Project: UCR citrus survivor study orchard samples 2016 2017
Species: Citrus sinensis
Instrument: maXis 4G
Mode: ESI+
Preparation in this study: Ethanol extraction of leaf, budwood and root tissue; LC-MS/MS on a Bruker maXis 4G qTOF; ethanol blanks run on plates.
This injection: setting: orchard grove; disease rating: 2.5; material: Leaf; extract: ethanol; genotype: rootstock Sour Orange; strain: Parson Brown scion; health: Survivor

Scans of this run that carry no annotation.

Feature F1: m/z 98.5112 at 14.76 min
major: 96.009, 87.003 | moderate: 97.009 | minor: 95.010, 90.946, 86.006

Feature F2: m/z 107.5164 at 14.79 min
major: 95.012, 86.006 | moderate: 92.014 | minor: 97.948

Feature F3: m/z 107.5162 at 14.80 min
major: 95.012, 86.006 | moderate: 102.013, 98.948, 97.006, 95.037, 87.003, 77.008

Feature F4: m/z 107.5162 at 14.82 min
major: 86.005 | moderate: 98.001, 97.944, 95.012, 94.012, 90.949, 88.949, 78.996

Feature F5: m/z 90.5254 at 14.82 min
major: 87.003 | moderate: 88.022, 79.017 | minor: 88.003

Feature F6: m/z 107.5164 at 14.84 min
major: 95.009, 86.006 | moderate: 98.059, 96.941, 96.010, 89.940, 88.950, 78.997, 75.044

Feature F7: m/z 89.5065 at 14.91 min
major: 87.004 | minor: 86.006

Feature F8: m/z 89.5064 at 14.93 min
major: 87.003 | minor: 86.006

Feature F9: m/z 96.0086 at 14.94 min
major: 94.012, 86.006 | moderate: 92.541, 88.508, 83.531

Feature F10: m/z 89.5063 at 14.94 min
major: 87.003 | minor: 86.007, 77.999

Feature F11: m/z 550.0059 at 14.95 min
major: 526.992 | moderate: 527.494, 133.969, 115.955 | minor: 540.003, 538.515, 537.500, 536.993, 536.510, 535.252, 531.206, 527.188, 525.995, 516.751, 511.103, 508.515, 507.296, 503.255, 492.745, 492.497, 485.446, 471.982, 467.754, 441.661, 433.795, 410.834, 167.034, 95.013

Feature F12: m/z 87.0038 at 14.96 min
major: 87.004 | moderate: 84.958, 83.865, 77.998 | minor: 82.995

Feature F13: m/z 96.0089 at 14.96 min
major: 96.009, 87.003 | minor: 90.945, 82.996, 77.993

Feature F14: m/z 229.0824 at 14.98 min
major: 229.085 | moderate: 213.049, 204.964, 186.955, 181.948, 163.939, 146.961, 145.929, 136.949, 114.971, 113.961, 90.948 | minor: 215.061, 208.956, 203.941, 197.056, 185.062, 175.037, 172.048, 169.067, 168.925, 163.917, 145.061, 141.965, 131.975, 128.951, 124.953, 118.940

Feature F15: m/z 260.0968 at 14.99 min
major: 260.098, 237.944, 234.951, 227.073, 226.893, 213.053, 162.875 | moderate: 252.968, 249.911, 244.052, 236.896, 229.906, 229.084, 229.032, 189.038, 173.051, 141.066, 84.959

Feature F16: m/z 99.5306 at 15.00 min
major: 87.003 | moderate: 97.009, 96.009, 90.947 | minor: 95.013, 86.005
